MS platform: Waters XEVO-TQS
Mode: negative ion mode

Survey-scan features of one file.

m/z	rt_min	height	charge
180.087	13.00	2.4e6	-
451.582	13.09	3.3e6	-
298.458	13.09	2.6e6	-
124.259	13.09	2.6e6	-
327.394	13.09	2.3e6	-
178.422	13.09	2.2e6	-
336.932	13.09	2.2e6	-
312.798	13.13	3.1e6	-
420.855	13.18	3.1e6	-
340.581	13.18	2.7e6	-
156.975	13.18	2.5e6	-
147.115	13.18	2.5e6	-
214.914	13.18	2.3e6	-
203.838	13.22	2.5e6	-
479.619	13.26	2.4e6	-
281.045	13.31	2.9e6	-
281.109	13.31	2.8e6	-
326.626	13.31	2.2e6	-
312.478	13.35	3.3e6	-
341.221	13.35	2.2e6	-
146.923	13.40	2.8e6	-
221.828	13.40	2.6e6	-
268.882	13.40	2.2e6	-
365.291	13.44	2.4e6	-
178.422	13.44	2.4e6	-
284.630	13.48	4.1e6	-
146.859	13.48	4.1e6	-
204.030	13.48	3.1e6	-
340.517	13.48	2.6e6	-
146.795	13.53	3.8e6	-
298.394	13.53	2.5e6	-
192.955	13.53	2.4e6	-
217.987	13.53	2.4e6	-
284.694	13.57	3.1e6	-
174.837	13.57	2.3e6	-
421.176	13.61	3.1e6	-
150.445	13.61	2.9e6	-
203.582	13.61	2.6e6	-
420.791	13.61	2.5e6	-
223.941	13.66	2.9e6	-
179.959	13.66	2.8e6	-
117.281	13.66	2.7e6	-
179.767	13.66	2.4e6	-
298.586	13.66	2.4e6	-
206.015	13.70	2.3e6	-
146.603	13.70	2.3e6	-
221.764	13.70	2.2e6	-
256.590	13.75	3.9e6	-
269.202	13.75	2.5e6	-
420.983	13.75	2.3e6	-
298.330	13.75	2.3e6	-
180.215	13.79	2.8e6	-
365.099	13.79	2.6e6	-
193.019	13.79	2.4e6	-
268.818	13.83	3.2e6	-
326.946	13.83	2.6e6	-
201.214	13.83	2.2e6	-
175.093	13.88	2.3e6	-
174.645	13.88	2.3e6	-
364.907	13.92	3.3e6	-
256.655	13.92	3.2e6	-
147.179	13.92	2.8e6	-
174.709	13.92	2.3e6	-
267.025	13.97	2.3e6	-
312.478	14.01	2.9e6	-
175.029	14.01	2.5e6	-
280.917	14.01	2.5e6	-
266.897	14.01	2.4e6	-
172.788	14.05	3.0e6	-
326.498	14.05	2.9e6	-
179.511	14.05	2.6e6	-
298.522	14.10	2.6e6	-
217.731	14.14	2.7e6	-
180.087	14.19	3.2e6	-
192.891	14.19	2.3e6	-
365.035	14.19	2.3e6	-
174.901	14.23	2.7e6	-
281.237	14.23	2.3e6	-
298.906	14.27	4.0e6	-
205.439	14.27	2.3e6	-
58.442	14.32	2.9e6	-
281.045	14.32	2.9e6	-
312.990	14.32	2.3e6	-
134.759	14.32	2.2e6	-
200.894	14.36	3.6e6	-
312.798	14.36	2.9e6	-
313.310	14.36	2.3e6	-
217.923	14.41	2.3e6	-
146.795	14.45	2.7e6	-
225.605	14.45	2.6e6	-
284.694	14.49	3.0e6	-
326.882	14.49	2.2e6	-
221.892	14.54	2.9e6	-
224.005	14.54	2.6e6	-
160.816	14.54	2.3e6	-
169.651	14.54	2.2e6	-
114.336	14.62	2.2e6	-
312.478	14.67	2.9e6	-
269.202	14.80	3.3e6	-
134.823	14.80	2.2e6	-
